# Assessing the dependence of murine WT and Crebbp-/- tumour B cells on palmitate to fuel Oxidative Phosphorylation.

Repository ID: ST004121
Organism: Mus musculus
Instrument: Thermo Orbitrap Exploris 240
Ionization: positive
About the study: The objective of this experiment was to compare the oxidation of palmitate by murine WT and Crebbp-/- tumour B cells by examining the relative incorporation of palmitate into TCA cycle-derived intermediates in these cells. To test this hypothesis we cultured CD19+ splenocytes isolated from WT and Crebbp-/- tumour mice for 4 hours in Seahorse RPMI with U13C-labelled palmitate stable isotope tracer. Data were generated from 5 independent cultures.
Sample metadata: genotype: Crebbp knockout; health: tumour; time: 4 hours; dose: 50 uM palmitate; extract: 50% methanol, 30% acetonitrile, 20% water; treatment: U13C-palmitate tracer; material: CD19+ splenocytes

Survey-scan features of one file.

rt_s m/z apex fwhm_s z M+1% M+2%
346 126.134 3.2e5 13 - - -
346 101.071 2.3e5 7 - - -
346 126.142 1.3e5 12 - - -
346 422.185 1.1e5 18 - - -
346 126.103 1.1e5 11 - - -
346 506.205 9.0e4 16 - - -
346 179.064 5.5e4 68 - - -
347 212.103 6.6e5 4 - - -
347 337.224 6.4e5 14 1 18 -
347 212.102 5.7e5 18 - - -
347 118.077 5.0e5 4 - - -
347 204.123 4.9e5 4 - - -
347 72.081 4.6e5 12 - - -
347 126.140 4.2e5 8 - - -
347 250.051 4.1e5 117 - - -
347 364.268 3.8e5 11 1 17 -
347 280.121 2.3e5 13 - - -
347 212.105 2.0e5 14 - - -
347 130.086 2.0e5 14 - - -
347 196.097 1.5e5 13 - - -
347 206.130 1.5e5 6 - - -
347 394.190 1.2e5 21 - - -
347 365.252 1.0e5 13 - - -
347 315.301 1.0e5 168 - - -
347 167.163 9.3e4 9 - - -
347 170.100 9.2e4 11 - - -
347 406.223 9.0e4 6 - - -
347 438.179 8.7e4 16 - - -
347 126.116 7.1e4 13 - - -
347 439.211 6.8e4 16 - - -
347 405.191 6.8e4 9 - - -
347 119.070 6.1e4 21 - - -
347 359.194 6.0e4 15 - - -
347 330.264 5.4e4 25 - - -
348 212.090 6.2e5 8 - - -
348 213.095 5.7e5 27 - - -
348 150.128 3.6e5 50 - - -
348 79.125 2.3e5 12 - - -
348 380.174 1.2e5 16 - - -
348 396.169 8.4e4 14 - - -
